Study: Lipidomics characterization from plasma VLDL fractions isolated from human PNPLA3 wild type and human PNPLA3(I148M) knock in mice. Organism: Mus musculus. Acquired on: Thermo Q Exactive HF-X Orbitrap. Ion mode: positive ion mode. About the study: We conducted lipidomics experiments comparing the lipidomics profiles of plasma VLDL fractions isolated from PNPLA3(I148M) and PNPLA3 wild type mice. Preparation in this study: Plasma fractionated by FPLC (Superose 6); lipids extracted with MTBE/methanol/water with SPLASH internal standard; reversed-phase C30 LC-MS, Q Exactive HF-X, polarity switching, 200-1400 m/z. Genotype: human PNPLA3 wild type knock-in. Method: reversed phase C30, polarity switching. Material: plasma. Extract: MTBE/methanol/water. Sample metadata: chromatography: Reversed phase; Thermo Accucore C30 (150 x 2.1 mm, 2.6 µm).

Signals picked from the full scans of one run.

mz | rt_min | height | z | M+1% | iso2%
707.6068 | 13.34 | 5.4e6 | 1 | 48 | -
880.5918 | 13.34 | 2.2e6 | 1 | 56 | 21
725.6086 | 13.34 | 1.2e6 | - | - | -
822.6012 | 13.41 | 1.4e6 | - | - | -
796.5858 | 13.43 | 1.6e7 | 1 | 50 | -
807.6379 | 13.43 | 1.3e6 | 1 | 55 | 12
711.5670 | 13.46 | 5.9e6 | 1 | 42 | 12
201.1347 | 13.53 | 1.4e6 | - | - | -
750.5442 | 13.56 | 3.6e6 | 1 | 44 | 11
271.1515 | 13.61 | 1.5e6 | - | - | -
239.1115 | 13.64 | 2.9e6 | - | - | -
253.0907 | 13.64 | 2.6e6 | 1 | 11 | -
742.5753 | 13.64 | 1.9e6 | 1 | 49 | -
684.2039 | 13.65 | 1.1e7 | 1 | 63 | 48
704.6355 | 13.65 | 1.6e6 | 1 | 27 | -
225.0958 | 13.65 | 1.5e6 | - | - | -
772.5861 | 13.67 | 2.1e7 | 1 | 51 | 13
768.5912 | 13.67 | 1.5e7 | 1 | 49 | 14
724.6054 | 13.67 | 4.5e6 | - | - | -
798.6005 | 13.67 | 2.3e6 | 1 | 44 | 14
261.1097 | 13.67 | 1.1e6 | - | - | -
794.6066 | 13.68 | 1.4e7 | 1 | 53 | 11
724.5288 | 13.68 | 4.0e6 | 1 | 43 | 12
327.2504 | 13.76 | 1.3e6 | - | - | -
225.1710 | 13.77 | 4.0e6 | 1 | 11 | -
703.6312 | 13.77 | 3.7e6 | - | - | -
735.6374 | 13.77 | 2.2e6 | 1 | 51 | 16
713.6563 | 13.77 | 1.8e6 | 1 | 51 | -
906.6076 | 13.77 | 1.7e6 | 1 | 53 | 14
343.1726 | 13.77 | 1.2e6 | - | - | -
687.6360 | 13.79 | 1.3e6 | - | - | -
211.1554 | 13.80 | 1.4e6 | - | - | -
820.6226 | 13.80 | 1.3e6 | 1 | 55 | -
860.6171 | 13.85 | 4.6e6 | 1 | 62 | 21
267.1063 | 13.85 | 2.8e6 | 1 | 10 | -
834.6763 | 13.89 | 1.2e6 | 1 | 48 | -
208.6456 | 13.90 | 2.4e6 | 2 | 17 | -
208.6520 | 13.90 | 1.7e6 | - | - | -
834.6017 | 13.92 | 2.5e8 | 1 | 53 | 16
856.5833 | 13.92 | 1.0e7 | 1 | 54 | 17
